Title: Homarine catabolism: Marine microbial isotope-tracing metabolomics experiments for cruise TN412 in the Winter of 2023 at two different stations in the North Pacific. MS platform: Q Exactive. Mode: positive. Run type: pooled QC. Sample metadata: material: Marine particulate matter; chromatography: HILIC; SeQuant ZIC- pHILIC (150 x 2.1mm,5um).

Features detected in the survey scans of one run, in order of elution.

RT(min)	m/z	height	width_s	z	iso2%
21.04	77.039	3.7e4	20	-	-
21.04	129.077	2.9e4	86	-	-
21.07	141.984	3.7e4	122	-	-
21.10	112.051	2.7e4	57	-	-
21.12	100.076	1.4e5	28	1	-
21.13	124.087	9.4e4	121	-	-
21.18	92.037	1.6e5	5	-	-
21.23	100.076	1.2e5	5	-	-
21.23	111.040	2.4e4	10	-	-
21.25	77.039	3.7e4	12	-	-
21.26	120.024	1.8e5	23	-	-
21.26	92.037	1.4e5	97	1	10
21.26	210.930	2.9e4	156	-	-
21.39	221.017	4.6e4	237	-	-
21.42	124.041	3.2e4	28	-	-
21.49	100.076	1.4e5	18	-	-
21.49	164.971	5.0e4	168	-	-
21.49	142.006	2.4e4	33	-	-
21.53	62.061	1.9e5	13	-	-
21.58	60.045	1.7e5	43	-	-
21.63	91.055	7.6e4	151	-	-
21.63	115.123	3.8e4	94	-	-
21.71	112.051	2.6e4	77	-	-
21.73	77.039	4.4e4	14	-	-
21.77	102.092	1.4e5	31	-	-
21.77	230.917	4.5e4	128	-	-
21.79	77.039	4.3e4	47	-	-
21.81	166.966	2.5e4	81	-	-
21.84	102.013	9.0e4	113	-	-
21.84	115.964	4.2e4	157	-	-
21.84	124.041	2.7e4	42	-	-
21.85	62.061	1.9e5	17	-	-
21.93	62.061	1.8e5	75	-	-
21.95	178.986	7.3e4	171	-	-
21.95	208.935	6.2e4	168	-	-
21.95	96.081	3.6e4	103	-	-
21.97	96.958	9.8e4	23	-	-
22.27	60.045	1.7e5	35	-	-
22.36	188.948	3.0e4	159	-	-
22.41	100.113	7.1e4	233	-	-
22.54	120.056	2.8e4	21	-	-
22.55	112.062	8.2e4	9	-	-
22.55	96.056	3.9e4	16	-	-
22.55	97.040	3.8e4	27	-	-
22.58	296.926	6.5e4	240	-	-
22.60	60.045	1.8e5	20	-	-
22.65	136.950	5.2e4	59	-	-
22.65	96.045	4.6e4	41	-	-
22.65	106.087	4.0e4	130	-	-
22.65	340.916	2.3e4	50	-	-
22.66	137.984	9.2e4	221	-	-
22.70	219.983	8.7e4	223	-	-
22.70	256.984	2.6e4	40	-	-
22.82	122.007	4.6e4	54	-	-
22.89	198.001	1.4e5	253	-	-
22.89	197.017	1.0e5	262	-	-
22.92	180.003	1.2e5	65	-	-
22.93	182.966	3.1e4	51	-	-
22.93	309.041	2.9e4	7	-	-
22.93	60.065	2.4e4	69	-	-
22.95	259.148	1.1e5	50	-	-
22.95	124.051	3.6e4	141	-	-
22.97	181.939	6.1e4	28	1	35
23.00	105.045	3.5e4	18	-	-
23.01	100.076	1.2e5	9	1	-
23.01	142.006	3.8e4	7	-	-
23.01	260.998	2.6e4	35	-	-
23.03	83.061	2.1e5	12	-	-
23.03	179.990	3.7e4	72	-	-
23.03	124.041	3.4e4	43	-	-
23.03	185.941	2.3e4	32	-	-
23.04	136.950	6.0e4	10	-	-
23.04	275.941	3.0e4	72	-	-
23.08	87.092	5.0e4	22	-	-
23.08	125.038	3.9e4	89	-	-
23.08	367.094	3.8e4	9	-	-
23.11	215.974	8.3e4	66	-	-
23.11	116.002	8.2e4	85	-	-
23.12	175.981	6.7e4	50	-	-
23.12	171.960	3.2e4	57	-	-
23.16	82.014	5.4e4	62	-	-
23.17	219.971	7.3e4	45	-	-
23.17	192.958	4.2e4	48	-	-
23.17	142.003	3.1e4	5	-	-
23.17	61.049	2.6e4	28	-	-
23.19	247.983	3.1e4	38	-	-
23.19	263.961	3.1e4	46	-	-
23.19	218.896	2.6e4	80	-	-
23.19	127.076	2.3e4	11	-	-
23.20	136.950	7.7e4	17	-	-
23.20	196.967	6.7e4	71	-	-
23.20	101.985	2.8e4	26	-	-
23.22	198.962	4.2e4	51	-	-
23.22	203.994	3.4e4	35	-	-
23.23	130.933	7.4e4	40	-	-
23.23	304.937	2.3e4	54	-	-
23.25	234.918	1.0e5	6	-	-
23.25	170.926	3.7e4	29	-	-
23.26	96.958	1.9e5	43	-	-
23.26	199.997	3.2e4	71	-	-
